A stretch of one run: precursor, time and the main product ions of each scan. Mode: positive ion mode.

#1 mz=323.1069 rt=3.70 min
strong (>30%): 120.081 132.016 146.098 192.101 193.107
medium (5-30%): 86.096 118.069 129.098 143.997 144.083 147.101 164.106 183.101 225.034 275.023 305.057 313.172 320.794

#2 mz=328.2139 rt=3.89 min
strong (>30%): 328.212
medium (5-30%): 85.031 107.086 116.074 120.069 121.104 138.054 179.114 225.133 255.144 282.169 298.071 310.085 312.201 323.806 324.692 325.789 326.141

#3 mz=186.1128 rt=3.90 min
strong (>30%): 186.111
medium (5-30%): 84.961 112.118 122.050 138.929 140.107 143.998 147.003 171.015 181.951

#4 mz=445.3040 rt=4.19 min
strong (>30%): 233.151 445.304
medium (5-30%): 86.098 132.101 185.106 185.165 213.161 234.158 314.208 428.288
weak (<5%): 84.043 129.102 169.133 187.142 243.138 416.010 427.282 438.209

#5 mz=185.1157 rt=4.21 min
strong (>30%): 185.115
medium (5-30%): 85.065 141.049 142.959 163.112 181.951
weak (<5%): 160.969 179.954

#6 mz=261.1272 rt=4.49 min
strong (>30%): 261.127
medium (5-30%): 158.100 244.098
weak (<5%): 116.018 130.052 138.099 141.067 142.052 144.009 157.012 158.120 170.101 192.172 207.999 221.034 222.028 237.020 246.109

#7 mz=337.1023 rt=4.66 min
strong (>30%): 79.058 81.076 86.098 88.038 109.099 123.032 133.063 162.018 176.055 196.114 218.106 243.004 243.026 244.135 252.996 293.030 334.999 335.201

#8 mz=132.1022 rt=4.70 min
strong (>30%): 113.962 132.101
medium (5-30%): 86.095 87.101 90.899 120.035 121.030 130.031

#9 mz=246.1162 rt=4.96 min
strong (>30%): 246.116
medium (5-30%): 119.089 127.109 142.125 152.036 167.003 172.135 181.076 182.212 199.093 201.092 202.127 204.096 206.837 210.148 219.062 223.069 228.102

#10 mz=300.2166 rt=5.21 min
strong (>30%): 85.028 241.146 300.215
medium (5-30%): 84.084 102.091 105.073 113.092 118.072 156.077 157.119 163.039 177.136 179.065 211.085 243.097 270.157 279.162 298.121

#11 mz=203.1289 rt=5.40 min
strong (>30%): 203.128
medium (5-30%): 83.084 107.087 113.023 125.098 126.100 128.951 130.008 132.972 140.081 141.074 153.091 171.105 189.112

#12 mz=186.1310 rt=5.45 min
strong (>30%): 163.116 181.130 186.131
medium (5-30%): 97.100 123.082 127.096 131.002 139.074 145.107 161.965 163.000 164.055 164.120 167.111 172.951 180.025 181.979 183.018

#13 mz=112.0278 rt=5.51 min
strong (>30%): 93.019 99.023 112.031
medium (5-30%): 84.015 88.003 88.018 88.050 99.987 101.017 102.028 106.016

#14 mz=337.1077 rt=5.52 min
strong (>30%): 337.108
medium (5-30%): 109.107 117.087 132.992 137.049 171.978 188.918 219.069 238.973 262.219 271.992 289.000 289.185 291.010 309.131 314.247 317.204 319.145

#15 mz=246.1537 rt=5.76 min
strong (>30%): 246.156
medium (5-30%): 81.071 88.038 123.117 142.158 158.100 200.141 229.126 230.130 233.031 240.928
weak (<5%): 76.020

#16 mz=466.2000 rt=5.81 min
strong (>30%): 466.198
medium (5-30%): 161.136 201.168 243.119 285.129 296.108 302.803 345.137 353.032 360.170 379.144 392.200 394.082 449.138 449.173 464.160 464.249 464.292

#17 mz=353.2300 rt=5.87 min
strong (>30%): 353.230
medium (5-30%): 97.102 125.061 131.091 182.970 184.054 185.126 218.034 226.124 236.831 249.182 253.011 265.038 322.960 333.209 338.269 351.155 351.224

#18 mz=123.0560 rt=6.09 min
strong (>30%): 123.057
medium (5-30%): 80.050

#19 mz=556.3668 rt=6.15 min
strong (>30%): 556.366
medium (5-30%): 175.153 223.153 363.306 381.311 484.309 502.355 520.358 538.353 554.341
weak (<5%): 161.132 253.192 274.120 291.199 295.248 459.500 471.137 509.758

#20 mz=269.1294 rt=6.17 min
strong (>30%): 254.104 269.127
medium (5-30%): 165.022 195.016 197.115 198.112 200.069 201.108 210.064 219.103 220.139 225.099 226.110 226.225 239.107 241.136 267.123 267.275

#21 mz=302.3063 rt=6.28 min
strong (>30%): 266.287 302.305
medium (5-30%): 117.071 155.073 197.141 203.144 205.006 219.994 220.965 222.948 234.907 241.123 247.126 256.139 256.984 263.121 284.294 285.318

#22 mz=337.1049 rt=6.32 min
strong (>30%): 337.103
medium (5-30%): 105.072 109.101 132.016 134.051 175.141 183.799 213.038 247.131 277.134 279.197 280.912 289.204 299.197 301.224 319.232 321.254 335.222

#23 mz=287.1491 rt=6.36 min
strong (>30%): 113.062
medium (5-30%): 114.065 124.996 130.075 139.001 141.112 149.011 149.024 187.006 190.839 193.038 212.140 214.945 216.984 254.152 285.195
weak (<5%): 265.849

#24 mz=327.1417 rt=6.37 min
strong (>30%): 298.133 327.141
medium (5-30%): 93.071 109.065 156.815 161.935 179.139 194.083 195.094 208.100 237.077 245.120 253.079 259.118 265.024 268.121 325.046 325.080

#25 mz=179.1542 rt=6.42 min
strong (>30%): 179.154
medium (5-30%): 122.084 123.091
weak (<5%): 95.048 97.991 123.023 137.020 150.010 150.025 165.187

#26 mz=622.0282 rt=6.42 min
strong (>30%): 622.033
medium (5-30%): 247.931 476.005 540.002
weak (<5%): 269.970 291.932 373.951 431.058 455.992 477.909 477.994 494.002 499.801 524.271 536.435 558.011 569.232 619.784

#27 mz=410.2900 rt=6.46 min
strong (>30%): 410.294
medium (5-30%): 85.028 145.051 157.009 230.023 354.242 408.274
weak (<5%): 85.002 107.092 110.068 128.988 160.122 191.063 224.953 253.126 321.955 363.049 365.183

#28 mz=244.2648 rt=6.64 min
strong (>30%): 244.263
medium (5-30%): 143.107 148.973 220.023

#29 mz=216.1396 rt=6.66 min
strong (>30%): 216.139
medium (5-30%): 131.008 131.074 152.072 166.017 170.981 181.100 187.081 188.099 192.965 193.006 197.872 206.108 211.013

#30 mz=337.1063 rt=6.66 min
strong (>30%): 337.111
medium (5-30%): 93.070 129.968 161.018 171.112 183.112 227.116 228.992 242.057 252.967 267.044 286.043 299.196 300.149 306.202 308.050 319.242 335.256

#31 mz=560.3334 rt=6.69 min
strong (>30%): 184.074 542.326 543.327
medium (5-30%): 104.105 258.106 499.245 524.318 542.383 544.332 558.314 560.335
weak (<5%): 124.998 163.120 173.090 174.137 185.080 209.137 220.966

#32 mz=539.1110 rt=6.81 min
strong (>30%): 539.112
medium (5-30%): 184.075 199.115 298.135 313.136 386.152 394.100 406.094 420.168 421.083 442.370 450.083 451.095 452.089 507.496 518.250 518.340 536.326

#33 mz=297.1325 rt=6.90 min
strong (>30%): 133.064
medium (5-30%): 83.087 120.093 134.063 135.115 137.062 149.013 163.150 182.027 200.934 205.064 217.152 225.906 239.240 261.195 268.131 275.279 276.149

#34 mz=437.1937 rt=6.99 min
strong (>30%): 437.192
medium (5-30%): 85.029 435.227
weak (<5%): 130.089 133.064 133.098 163.142 215.177 229.205 268.153 283.915 290.846 335.182 344.124 352.919 404.076 409.204 435.297

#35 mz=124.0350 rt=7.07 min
strong (>30%): 78.035 124.037
medium (5-30%): 84.959

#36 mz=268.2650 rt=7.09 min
strong (>30%): 268.262
medium (5-30%): 131.999 135.083 137.046 158.095 159.082 159.097 174.981 195.017 214.029 220.181 222.874 234.012 237.033 249.106 250.087
weak (<5%): 228.067 249.126

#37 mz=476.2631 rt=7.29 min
strong (>30%): 119.086 135.080 281.136 415.213 476.260
medium (5-30%): 119.113 160.055 257.069 354.186 367.030 397.124 398.208 416.228 474.351
weak (<5%): 190.951 405.755 419.157 474.250

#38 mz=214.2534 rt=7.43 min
strong (>30%): 214.252
medium (5-30%): 123.112 127.076 139.082 149.123 151.940 153.098 154.129 177.126 195.141 196.143 199.070 211.013
weak (<5%): 83.087 145.998 152.045 193.044 202.010

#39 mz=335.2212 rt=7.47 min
strong (>30%): 335.222
weak (<5%): 109.099 123.068 140.066 149.100 180.032 184.070 185.102 213.002 232.992 245.156 255.173 257.015 287.063 291.070 315.153 333.180 333.212

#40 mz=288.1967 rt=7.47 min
strong (>30%): 167.146 184.073 200.140 260.193
medium (5-30%): 146.090 173.135 185.152 196.121 202.997 212.147 240.101 242.194 248.974 261.204 268.123 268.258 269.104 288.198

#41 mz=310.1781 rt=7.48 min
strong (>30%): 310.179
medium (5-30%): 81.070 109.106 263.198 280.956 288.981
weak (<5%): 86.098 112.994 121.103 155.108 173.116 184.075 219.135 238.293 239.037 253.218 259.203 266.996

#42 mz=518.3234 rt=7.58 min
strong (>30%): 184.075 518.323
medium (5-30%): 104.108 335.261
weak (<5%): 105.111 125.000 166.063 185.077 500.318 516.301

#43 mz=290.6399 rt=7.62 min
strong (>30%): 89.059 104.108 124.999 133.101 146.087 149.022 183.826 184.075 198.966 203.023 228.982 240.089 241.077 244.131 245.090 254.092 275.203 284.076

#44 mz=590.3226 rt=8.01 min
strong (>30%): 531.247 590.320
medium (5-30%): 104.107 146.985 532.249 587.312 587.817 588.322
weak (<5%): 86.094 105.111 154.940 184.055 184.076 367.194 385.278 407.254 531.196 533.260

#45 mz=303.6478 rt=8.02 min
strong (>30%): 86.097 107.088 184.075 198.970 210.974
medium (5-30%): 139.030 149.012 156.966 166.056 176.045 180.952 184.035 197.038 215.135 240.092 262.969 282.166 287.123

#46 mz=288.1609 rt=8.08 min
strong (>30%): 125.002 184.074 240.102 277.158
medium (5-30%): 104.013 106.085 113.060 139.035 140.067 171.036 174.974 198.968 216.978 225.129 240.072 249.109 272.087 286.160

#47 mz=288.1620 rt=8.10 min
strong (>30%): 184.076 240.099 277.156
medium (5-30%): 84.981 111.944 133.063 147.016 150.034 150.988 158.041 160.074 167.046 221.036 226.217 251.051 267.843 268.331 281.180

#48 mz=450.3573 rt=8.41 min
strong (>30%): 448.343 450.356
medium (5-30%): 85.030 121.102 144.101
weak (<5%): 81.071 111.119 184.075 290.132

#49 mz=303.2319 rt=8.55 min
strong (>30%): 303.232
medium (5-30%): 81.068 91.055 93.071 105.069 117.070 131.087 133.105 155.089 157.105 161.131 171.115 180.960 183.121 184.073 197.133 219.137 285.212

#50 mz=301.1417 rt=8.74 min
strong (>30%): 301.141
medium (5-30%): 131.004 148.086 165.042 167.999 173.013 184.071 207.107 211.046 231.056 236.058 244.268 262.995 267.237 272.165 282.238 291.321 299.271

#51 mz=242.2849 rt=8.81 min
strong (>30%): 242.283
medium (5-30%): 135.007 157.033 167.010 181.954 182.116 202.041
weak (<5%): 215.017 227.188 233.988

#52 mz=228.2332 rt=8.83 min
strong (>30%): 228.234
medium (5-30%): 79.021 119.978 133.975 143.105 156.070 157.010 168.983 180.877 181.955 186.940 204.125
weak (<5%): 115.959 142.144 149.012 170.975 179.001

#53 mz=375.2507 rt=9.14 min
strong (>30%): 375.249
medium (5-30%): 133.101 152.062 194.096 195.100 259.961 288.955 373.220
weak (<5%): 83.085 140.987 154.942 184.074 230.909 257.876 310.945 315.008 335.196 373.255

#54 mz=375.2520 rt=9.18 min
strong (>30%): 375.250
medium (5-30%): 119.088 122.083 161.023 187.111 220.068 244.100 245.194 272.993 279.948 310.115 310.267 313.121 317.198 320.386 323.157 324.974 355.753

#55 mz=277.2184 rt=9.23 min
strong (>30%): 277.217
medium (5-30%): 93.067 109.106 121.000 121.103 123.112 136.125 142.012 163.120 175.149 184.014 205.989 207.143 222.156 235.167 240.158 251.062 260.214

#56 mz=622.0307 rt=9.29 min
strong (>30%): 622.033
medium (5-30%): 221.942 222.989 291.933 300.934 330.005 333.951 341.249 341.304 375.930 393.962 477.997 523.181 539.991
weak (<5%): 213.139 233.015 279.042 331.978

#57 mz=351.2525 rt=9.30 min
strong (>30%): 351.254
medium (5-30%): 119.049 131.090 133.010 140.891 250.009 251.887 268.711 301.207 308.240 308.943 320.167 329.879 331.309 336.099 349.173 349.331 349.696

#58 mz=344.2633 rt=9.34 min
strong (>30%): 344.262
medium (5-30%): 76.023 119.045 123.116 191.029 214.180 237.217 240.266 272.299 275.153 298.249 298.967 299.258 324.203 325.129 327.247 328.244 333.963

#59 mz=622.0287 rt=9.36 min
strong (>30%): 622.032
medium (5-30%): 232.189 269.941 285.958 476.003 619.358 619.417 619.458 620.381
weak (<5%): 203.142 246.984 321.234 322.293 331.946 397.457 411.064 542.013 574.251

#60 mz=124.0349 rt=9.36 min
strong (>30%): 80.049 87.044 95.046 115.963

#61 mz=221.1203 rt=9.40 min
strong (>30%): 221.119
medium (5-30%): 79.060 95.086 130.080 133.098 148.063 149.013 193.000 213.159
weak (<5%): 137.010 167.034 198.224

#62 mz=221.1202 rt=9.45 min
strong (>30%): 221.121
medium (5-30%): 79.057 91.056 107.090 112.993 119.053 148.978 149.013 151.139 153.076 159.055 175.032 179.911 184.099 199.008 202.024 204.033 204.075

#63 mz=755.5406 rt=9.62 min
strong (>30%): 184.074 377.269 401.266
medium (5-30%): 378.269 402.269 403.269
weak (<5%): 185.077 341.179 398.254 401.208

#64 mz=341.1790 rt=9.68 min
strong (>30%): 341.180
medium (5-30%): 95.084 133.103 161.105 162.942 164.972 175.048 187.029 209.116 213.910 218.930 222.117 238.783 254.142 301.203 323.995 335.199 336.880

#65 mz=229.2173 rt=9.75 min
strong (>30%): 229.217
medium (5-30%): 85.103 94.078 99.118 103.071 107.070 117.959 123.946 135.972 141.991 147.053 156.974 181.960 186.949 186.981 187.173 204.975 205.973

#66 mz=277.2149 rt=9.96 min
strong (>30%): 151.064 166.087 192.919 210.923 277.212
medium (5-30%): 119.085 134.060 139.909 139.987 156.890 167.078 167.098 191.888 195.179 205.916 225.869 228.902 251.951

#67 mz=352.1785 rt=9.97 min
strong (>30%): 174.992 181.052 189.008 311.154 329.165
medium (5-30%): 111.095 157.025 167.035 184.075 199.023 203.023 264.270 313.214 313.294 327.173 329.202 330.172 331.154

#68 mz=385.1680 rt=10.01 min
strong (>30%): 140.985 179.000 189.006 211.023 215.021 229.038 383.164 385.169
medium (5-30%): 154.997 171.017 191.001 195.029 209.007 216.035 229.005 231.068 237.045 275.056

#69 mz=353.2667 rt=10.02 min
strong (>30%): 351.229 353.266
weak (<5%): 331.308

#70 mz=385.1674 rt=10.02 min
strong (>30%): 140.986 143.000 167.002 178.995 185.009 186.988 189.008 191.002 237.042 385.168
medium (5-30%): 155.002 197.007 210.996 211.027 229.032 276.059 277.075 285.114

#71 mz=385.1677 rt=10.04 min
strong (>30%): 140.985 155.000 167.001 189.005 190.997 209.010 211.023 250.050 277.072 289.066 315.093 383.165 385.168
medium (5-30%): 169.018 186.991 191.034 229.028 237.042

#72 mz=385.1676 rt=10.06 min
strong (>30%): 143.002 155.001 166.997 189.004 211.026 215.020 237.041 239.023 251.058 385.170
medium (5-30%): 140.986 142.981 153.995 163.005 169.018 219.009 239.044 247.020

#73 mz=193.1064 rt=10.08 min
strong (>30%): 82.076 95.088 121.100 135.043 145.967 151.030 153.070 161.986 166.049 176.987 186.984 189.034
medium (5-30%): 134.960

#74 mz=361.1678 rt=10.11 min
strong (>30%): 361.168
medium (5-30%): 140.986 154.999 157.015 174.992 183.032 186.992 189.005 191.041 201.010 203.019 211.025 223.026 227.028 229.036 231.029 241.037 263.058

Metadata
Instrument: maXis
Preparation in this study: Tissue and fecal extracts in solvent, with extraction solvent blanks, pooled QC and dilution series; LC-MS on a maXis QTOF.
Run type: pooled QC
Study: CalTech murine model autism study
Repository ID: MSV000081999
